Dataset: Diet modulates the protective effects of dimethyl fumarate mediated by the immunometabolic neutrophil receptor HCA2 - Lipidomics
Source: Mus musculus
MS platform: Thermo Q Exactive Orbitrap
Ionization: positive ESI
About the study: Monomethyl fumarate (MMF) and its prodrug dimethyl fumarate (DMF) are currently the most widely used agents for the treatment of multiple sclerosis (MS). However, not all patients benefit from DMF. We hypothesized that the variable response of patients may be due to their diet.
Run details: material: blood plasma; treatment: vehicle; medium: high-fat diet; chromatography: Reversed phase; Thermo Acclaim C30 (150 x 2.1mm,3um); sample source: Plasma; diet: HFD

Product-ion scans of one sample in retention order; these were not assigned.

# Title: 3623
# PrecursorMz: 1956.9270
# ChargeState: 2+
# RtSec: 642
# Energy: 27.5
782.569|999 723.495|535 599.503|459 783.572|365 724.498|185 600.508|145 577.520|140 1542.166|86 1543.149|55 784.576|47
774.604|46 3129.315|33 599.594|31 1777.510|30 782.357|29 578.525|27 485.779|21
END

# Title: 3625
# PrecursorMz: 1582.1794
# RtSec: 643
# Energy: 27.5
184.074|999 146.982|88 599.502|86 600.507|51 782.574|41 723.495|41 760.591|35 198.089|31 1020.444|24 724.502|24
125.000|23 775.738|22 555.347|21
END

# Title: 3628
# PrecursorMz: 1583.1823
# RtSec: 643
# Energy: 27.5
184.074|999 146.982|70 782.578|63 599.510|60 185.078|59 1302.970|40 882.937|32 1425.491|31 507.514|31 605.110|24
577.524|23 281.956|21 268.324|21 308.646|20
END

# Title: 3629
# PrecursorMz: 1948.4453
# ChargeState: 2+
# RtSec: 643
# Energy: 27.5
782.570|999 723.496|615 599.503|590 783.571|437 600.506|253 724.497|200 832.584|194 649.519|169 577.523|130 650.524|97
808.588|95 625.517|95 773.514|94 749.516|90 833.589|78 578.528|75 784.577|67 1542.182|49 760.595|47 774.501|41
725.506|40 1544.116|39
END

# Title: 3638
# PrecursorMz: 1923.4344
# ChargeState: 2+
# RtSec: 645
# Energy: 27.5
782.569|999 723.498|768 599.503|653 783.573|547 577.522|276 724.499|201 2432.915|146 1767.973|145 1572.041|145 600.506|107
1344.601|105 368.859|88 346.477|88 365.834|86 411.387|85
END

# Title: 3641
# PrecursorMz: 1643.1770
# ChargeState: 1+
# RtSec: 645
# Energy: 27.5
649.519|999 650.521|609 773.511|337 146.982|277 774.515|226 832.584|201 833.593|173 627.537|85 341.306|58 198.089|49
628.544|45 184.073|30 489.239|25
END

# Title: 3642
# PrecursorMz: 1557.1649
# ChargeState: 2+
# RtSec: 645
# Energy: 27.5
782.569|999 599.501|723 723.488|648 783.571|607 649.520|389 832.586|309 600.508|301 760.577|202 2995.334|182 724.496|180
504.349|159 810.606|158 761.597|158 577.519|154 1626.641|148 643.873|133 259.196|97
END

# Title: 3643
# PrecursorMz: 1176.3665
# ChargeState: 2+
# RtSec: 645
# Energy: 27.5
184.074|999 599.504|699 782.570|672 783.572|599 723.499|586 625.517|519 577.520|437 1803.616|306 1392.039|293 1687.944|269
600.511|254 327.261|204 177.558|140
END

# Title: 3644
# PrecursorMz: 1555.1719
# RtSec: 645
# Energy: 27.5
184.074|999 185.077|43 861.870|31 507.544|29 1283.570|29 781.108|25 820.118|25 649.514|25 146.982|24 363.798|24
591.478|22 125.000|21
END

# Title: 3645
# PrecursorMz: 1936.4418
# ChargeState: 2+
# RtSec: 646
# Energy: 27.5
782.569|999 649.521|532 723.500|463 599.501|432 783.573|421 760.580|292 1887.198|281 731.429|263 501.614|241 1882.391|237
989.939|232 532.414|221 679.287|206 374.188|195
END

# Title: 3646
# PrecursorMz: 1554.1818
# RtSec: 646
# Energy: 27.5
184.074|999 1450.998|31 1505.033|24 274.942|20 125.000|20
END

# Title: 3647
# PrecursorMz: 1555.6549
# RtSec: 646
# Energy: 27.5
184.074|999 185.077|37 125.000|27 1178.533|25 146.982|24 715.475|24 599.499|23 392.744|21
END

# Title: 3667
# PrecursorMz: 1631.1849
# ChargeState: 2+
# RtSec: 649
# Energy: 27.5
649.519|999 832.585|701 773.511|647 650.521|451 810.603|366 833.588|363 774.515|299 811.610|176 526.329|117 627.533|92
506.364|69 834.592|55 1621.194|50 775.517|46 489.239|43 824.618|43 628.541|37 651.527|36 341.306|33 527.335|32
812.616|29 1620.202|28
END

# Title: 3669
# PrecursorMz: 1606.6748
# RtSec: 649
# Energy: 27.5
184.074|999 649.520|98 185.077|82 773.516|38 146.982|33 650.523|32 125.000|30 832.585|29 198.089|26
END

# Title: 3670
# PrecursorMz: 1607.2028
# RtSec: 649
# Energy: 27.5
184.074|999 649.519|134 185.078|67 146.982|60 773.508|53 650.524|46 198.090|44 832.584|38 125.000|36 810.608|32
599.508|23 723.491|21
END

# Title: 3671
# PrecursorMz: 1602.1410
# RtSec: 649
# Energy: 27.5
184.074|999 810.608|38 125.000|26
END

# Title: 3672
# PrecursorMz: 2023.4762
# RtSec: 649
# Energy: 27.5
649.518|999 773.512|404 650.523|363 184.074|323 832.584|272 146.982|256 599.501|159 833.586|149 774.520|120 198.089|95
723.497|81 651.530|66 627.537|65 782.571|63 649.624|62 577.526|59 1931.846|57 341.308|45 489.244|44 976.727|42
600.509|42 663.671|39
END

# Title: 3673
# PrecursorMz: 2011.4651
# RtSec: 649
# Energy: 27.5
184.074|999 649.518|491 773.516|186 832.589|168 650.524|98 146.981|92 782.574|87 198.089|84 599.505|74 810.602|56
833.589|53 627.540|45 774.519|37 723.493|34 577.510|28 601.427|28 185.077|25 251.906|22 182.789|20
END

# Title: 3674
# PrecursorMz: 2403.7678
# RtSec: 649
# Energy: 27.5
184.074|999 649.519|784 832.581|392 650.522|308 782.572|260 773.510|254 198.089|170 599.510|162 833.591|148 774.518|122
820.392|89 627.543|86 724.499|81 461.155|75 185.077|75 177.281|71 227.857|62 202.622|60
END

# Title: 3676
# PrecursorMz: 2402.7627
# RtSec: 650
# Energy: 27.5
184.074|999 649.522|955 832.585|536 773.513|285 599.505|257 782.570|227 723.497|181 1586.826|175 1664.771|171 1197.980|168
862.125|146 577.513|138 463.606|135 377.026|132 400.641|123 174.174|112 179.323|111
END

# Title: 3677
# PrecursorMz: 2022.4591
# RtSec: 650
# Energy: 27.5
649.517|999 184.074|472 832.581|396 773.509|340 146.982|200 599.507|140 198.088|130 650.519|129 723.499|118 782.567|114
1276.035|111 627.537|100 766.998|89 573.177|83 398.918|80 506.703|79 328.193|71 174.119|54 148.915|51 140.620|48
193.683|46 162.138|44
END

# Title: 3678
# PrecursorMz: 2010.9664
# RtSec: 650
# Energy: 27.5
184.074|999 649.516|398 832.588|230 773.516|148 599.505|118 146.982|104 810.608|81 1047.854|62 774.503|60 420.962|52
529.045|51 290.618|51 327.160|49 402.489|42 232.837|41 194.727|41 194.710|40 272.116|40 172.984|33
END

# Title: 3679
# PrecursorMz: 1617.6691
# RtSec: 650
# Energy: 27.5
649.519|999 184.074|959 146.982|483 773.519|388 650.525|264 1026.750|222 1111.515|215 447.119|171 278.352|154 332.029|151
229.784|136 205.129|127 157.364|122 165.890|113 126.407|112 138.058|108
END

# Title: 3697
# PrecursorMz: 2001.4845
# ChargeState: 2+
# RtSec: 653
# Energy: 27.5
810.602|999 811.608|473 760.594|245 1620.184|153 761.590|136 2663.624|73 812.610|64 1423.172|63 3646.174|61 573.607|48
654.429|46 274.885|42
END

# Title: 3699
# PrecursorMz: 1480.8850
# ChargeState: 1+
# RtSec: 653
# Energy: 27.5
204.087|999 264.269|634 186.077|561 144.066|257 126.055|247 262.254|226 138.056|196 168.066|135 197.045|109 628.604|101
891.622|95 133.871|92 195.818|78
END

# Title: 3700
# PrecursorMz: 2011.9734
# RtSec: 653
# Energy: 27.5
184.074|999 649.518|292 832.592|142 773.512|122 650.522|110 198.090|55 833.593|54 146.982|51 599.503|47 774.518|40
810.608|34 1011.947|33 1594.516|32 492.718|29 1124.671|29 815.193|28 618.451|28 464.771|26 597.073|25 549.395|25
438.909|24 447.046|23
END

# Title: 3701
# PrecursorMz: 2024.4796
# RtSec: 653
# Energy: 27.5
184.074|999 649.519|211 810.598|92 650.522|88 773.512|77 832.584|63 146.982|62 774.516|51 198.090|46 833.590|29
625.518|24 651.527|20
END

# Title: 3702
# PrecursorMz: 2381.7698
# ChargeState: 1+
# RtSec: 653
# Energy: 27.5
184.074|999 811.603|75 198.090|61 1003.722|47 1123.009|44 1026.224|39 961.216|39 185.077|36 445.500|34 240.249|28
END

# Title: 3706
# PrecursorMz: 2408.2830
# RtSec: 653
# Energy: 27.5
184.074|999 185.078|72 810.602|52 811.606|45 198.089|24 1381.278|23 1498.102|22
END

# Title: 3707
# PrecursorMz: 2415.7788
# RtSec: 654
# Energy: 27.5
184.074|999 649.522|212 773.512|131 832.590|108 810.609|84 1207.357|60 962.526|60 972.973|52 833.062|52 198.089|52
473.347|49 558.521|49 266.656|40 331.151|40 225.809|39 185.077|37 192.982|37 175.942|33
END

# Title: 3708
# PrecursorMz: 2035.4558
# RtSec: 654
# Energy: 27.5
184.074|999 649.519|393 832.588|191 773.510|177 146.982|91 198.089|53 810.604|53 1027.995|40 811.607|38 760.231|34
185.077|31 512.751|29 179.026|24 154.065|23 152.002|23 159.481|23
END

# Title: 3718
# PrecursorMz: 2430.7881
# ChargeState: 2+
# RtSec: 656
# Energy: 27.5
810.603|999 811.607|266 1620.202|224 1621.199|150 649.519|120 832.587|120 833.590|89 773.511|75 824.619|65 650.521|54
774.516|46 834.591|31 1622.194|31 808.584|29 812.603|22 524.375|21
END

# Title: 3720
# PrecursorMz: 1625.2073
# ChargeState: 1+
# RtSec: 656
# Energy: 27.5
184.074|999 185.077|221 186.078|132 125.000|39 187.081|22 813.623|21
END

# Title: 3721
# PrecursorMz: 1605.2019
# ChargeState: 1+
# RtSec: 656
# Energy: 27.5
184.074|999 185.077|57 125.000|31
END

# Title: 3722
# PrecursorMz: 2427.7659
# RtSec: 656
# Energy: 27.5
649.519|999 184.074|685 832.590|432 773.510|401 650.520|211 198.089|127 782.572|109 627.539|90 833.602|89 599.504|80
810.603|77 723.496|73 649.622|70 774.510|68 341.306|67 1929.303|65 384.091|57 1171.601|53 1522.585|52 858.888|51
2121.189|51 709.281|47
END

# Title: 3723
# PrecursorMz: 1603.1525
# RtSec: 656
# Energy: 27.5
184.074|999 185.077|48 507.531|46 125.000|32 720.707|25 429.667|24 333.352|20
END

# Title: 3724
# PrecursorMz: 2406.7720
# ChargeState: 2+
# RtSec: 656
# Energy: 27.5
810.603|999 811.599|433 1620.220|180 760.590|167 4125.994|128 1621.174|124 1692.669|124 824.627|121 897.105|118 2350.128|115
507.632|109 1014.497|100 666.797|97 490.392|83 341.367|79
END

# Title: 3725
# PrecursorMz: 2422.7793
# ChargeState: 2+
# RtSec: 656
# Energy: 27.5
810.604|999 649.521|512 832.580|448 773.517|409 833.593|347 811.606|345 3658.334|285 774.509|242
END

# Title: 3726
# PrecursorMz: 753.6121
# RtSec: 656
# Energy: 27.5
184.074|999 91.954|129 91.947|37 86.097|22
END

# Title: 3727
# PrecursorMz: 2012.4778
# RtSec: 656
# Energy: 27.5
184.074|999 649.516|279 650.529|134 832.583|127 773.516|108 833.590|81 810.607|57 146.982|42 774.518|40 185.077|40
782.570|32 198.089|31 643.639|26 720.865|26 367.759|26 813.195|25 599.501|25 609.265|22 229.141|22 372.673|20
END

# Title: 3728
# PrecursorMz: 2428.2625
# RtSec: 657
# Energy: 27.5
649.518|999 184.074|534 832.586|488 773.510|431 650.522|322 833.585|165 198.089|121 774.517|113 599.505|77 723.503|76
627.539|65 782.570|58 783.574|58 341.307|55 1100.508|42 185.077|42 810.604|38 709.729|37 650.315|34 418.310|28
368.594|28 323.424|26
END

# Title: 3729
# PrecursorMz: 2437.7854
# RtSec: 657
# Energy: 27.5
184.074|999 649.520|221 773.515|95 650.524|88 832.590|84 185.077|75 810.608|63 198.090|61 774.516|60 987.550|42
1003.135|42 1327.528|39 965.006|39 816.741|39 1070.478|37 811.613|37 627.543|34 648.620|34 416.487|31 384.335|27
307.370|27 333.266|27
END

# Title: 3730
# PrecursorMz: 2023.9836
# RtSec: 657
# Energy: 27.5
649.520|999 184.074|686 650.522|421 773.512|364 146.982|294 832.584|234 774.520|200 833.593|191 198.090|93 651.525|69
782.574|69 599.505|66 627.541|63 600.501|56 341.307|54 491.486|52 1120.369|51 631.052|50 702.498|48 379.904|47
441.849|46 333.427|41
END

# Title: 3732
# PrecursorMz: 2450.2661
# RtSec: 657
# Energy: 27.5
184.074|999 649.518|354 526.332|273 198.089|238 506.358|226 832.584|225 1234.874|178 773.518|175 627.536|125 829.580|125
1234.378|125 789.476|98 848.548|93 650.523|92 1938.947|81 811.598|80 660.573|71 849.570|68 695.768|63 937.333|61
718.068|58 507.362|50
END

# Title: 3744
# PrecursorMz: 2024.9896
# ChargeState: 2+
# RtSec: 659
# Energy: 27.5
810.604|999 811.608|305 1620.207|138 1621.201|132 649.519|119 832.587|85 650.522|66 824.618|62 773.505|61 833.591|61
774.519|52 834.595|33 812.611|32 1622.183|20
END

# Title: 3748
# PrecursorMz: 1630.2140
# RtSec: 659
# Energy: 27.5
184.074|999 649.514|98 125.000|35 146.982|29 773.514|24 749.523|21
END

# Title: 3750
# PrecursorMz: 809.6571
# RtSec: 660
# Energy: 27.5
184.074|999 86.097|36
END

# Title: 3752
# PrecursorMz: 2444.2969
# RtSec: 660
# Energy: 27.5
184.074|999 649.519|321 650.522|233 832.585|189 833.591|150 773.512|146 774.513|116 651.525|75 185.077|66 198.089|62
834.591|55 810.606|42 811.609|41 627.536|39 775.523|34 628.540|21
END

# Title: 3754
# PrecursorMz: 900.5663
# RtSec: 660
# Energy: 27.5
649.518|999 146.982|580 773.510|334 86.097|273 832.593|204 91.950|154 627.533|100 341.305|89 261.954|54 686.070|52
265.814|48 79.002|43 191.029|41 141.023|39
END

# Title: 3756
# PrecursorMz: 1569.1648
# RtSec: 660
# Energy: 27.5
184.074|999 1277.949|45 753.955|44 744.007|44 561.651|40 517.898|37 185.076|33 417.390|31 224.799|29 171.071|25
154.448|24 185.507|23 125.000|23
END

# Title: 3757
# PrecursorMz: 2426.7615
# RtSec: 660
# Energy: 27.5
649.518|999 184.074|763 773.513|379 832.587|376 833.590|247 650.526|229 1729.062|221 774.517|177 1097.965|158 506.569|145
198.090|134 255.386|109 204.625|100 205.987|96 174.330|88
END

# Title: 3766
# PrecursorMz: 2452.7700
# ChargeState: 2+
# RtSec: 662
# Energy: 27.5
832.585|999 649.519|919 773.511|654 833.589|229 650.522|184 774.515|165 1642.190|88 627.534|65 824.618|48 1643.170|45
341.304|27 489.240|25
END

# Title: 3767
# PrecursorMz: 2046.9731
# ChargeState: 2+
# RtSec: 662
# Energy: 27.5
649.518|999 832.585|911 773.511|650 833.589|305 650.522|269 774.514|219 627.536|75 1642.182|45 834.593|42 1643.200|37
341.306|30 824.619|27 651.526|25 489.237|25 775.517|22
END

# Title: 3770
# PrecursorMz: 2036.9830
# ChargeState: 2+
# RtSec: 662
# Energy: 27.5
649.519|999 832.585|905 773.512|635 650.522|417 833.589|399 774.515|267 810.601|166 808.585|140 625.519|101 749.508|101
834.593|91 651.527|88 627.535|67 775.520|66 809.594|64 1642.162|52 626.519|49 341.306|42 811.608|42 1643.180|38
824.629|37 750.517|35
END

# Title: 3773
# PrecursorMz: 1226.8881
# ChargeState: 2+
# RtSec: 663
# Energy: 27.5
649.519|999 184.074|969 650.523|614 773.512|531 832.588|442 833.588|322 774.513|270 651.523|223 625.516|198 749.511|177
626.521|170 809.587|137 810.603|128 775.523|123 750.514|120 834.595|113 627.534|97 811.603|92 808.583|92 649.623|65
1409.909|52 799.532|51
END

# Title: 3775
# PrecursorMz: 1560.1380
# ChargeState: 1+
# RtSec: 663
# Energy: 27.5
184.074|999 185.077|53 125.000|37 649.525|28 507.504|25 146.982|22 810.594|22
END

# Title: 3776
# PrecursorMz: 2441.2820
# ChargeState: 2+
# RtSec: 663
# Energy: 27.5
649.518|999 832.585|997 773.512|716 833.588|378 650.523|317 774.513|235 808.583|206 625.517|143 749.505|119 809.585|96
1642.199|80 775.517|63 824.612|58 834.593|57 1643.174|55 651.528|51 810.602|50 626.525|40 1618.158|39 627.536|35
341.306|35 1619.169|34
END

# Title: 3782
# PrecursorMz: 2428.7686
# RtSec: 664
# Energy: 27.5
649.518|999 832.583|459 625.518|447 773.513|404 808.586|284 749.512|239 650.521|194 198.089|128 809.589|107 626.525|98
184.074|97 774.516|94 603.539|93 833.590|90 627.537|77 750.513|56 604.543|38 810.596|34 1675.117|29 489.244|28
255.420|24 308.148|22
END

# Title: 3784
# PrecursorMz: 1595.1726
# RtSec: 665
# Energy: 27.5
184.074|999 625.518|673 146.982|506 626.521|385 749.511|330 808.584|297 809.587|212 750.515|210 603.536|175 604.539|91
198.090|77 649.518|50 125.000|31 465.237|26 786.602|25
END

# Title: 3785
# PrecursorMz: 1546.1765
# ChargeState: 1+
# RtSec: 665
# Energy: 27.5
184.074|999 760.587|30 125.001|30
END

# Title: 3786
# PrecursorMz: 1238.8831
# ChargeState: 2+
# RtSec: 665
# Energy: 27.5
649.522|999 650.522|858 832.582|352 773.514|338 774.516|319 833.592|311 651.528|290 405.006|226 350.470|201 314.862|189
END

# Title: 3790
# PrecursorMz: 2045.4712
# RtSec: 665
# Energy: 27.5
625.519|999 649.522|812 749.513|728 808.593|547 773.518|501 832.586|492 603.534|405 146.981|390 626.522|380 1245.066|337
1718.402|322 674.405|262 346.104|249 386.828|241 244.974|232 248.156|214
END

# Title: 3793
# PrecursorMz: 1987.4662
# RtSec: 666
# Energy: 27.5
625.519|999 749.512|630 808.585|611 146.982|396 184.074|286 603.537|265 626.523|219 809.586|163 198.090|114 750.511|101
604.539|83 649.517|65 723.499|36 599.508|30 1752.196|28 650.524|26 465.238|25 327.649|21 350.447|21 506.366|21
END
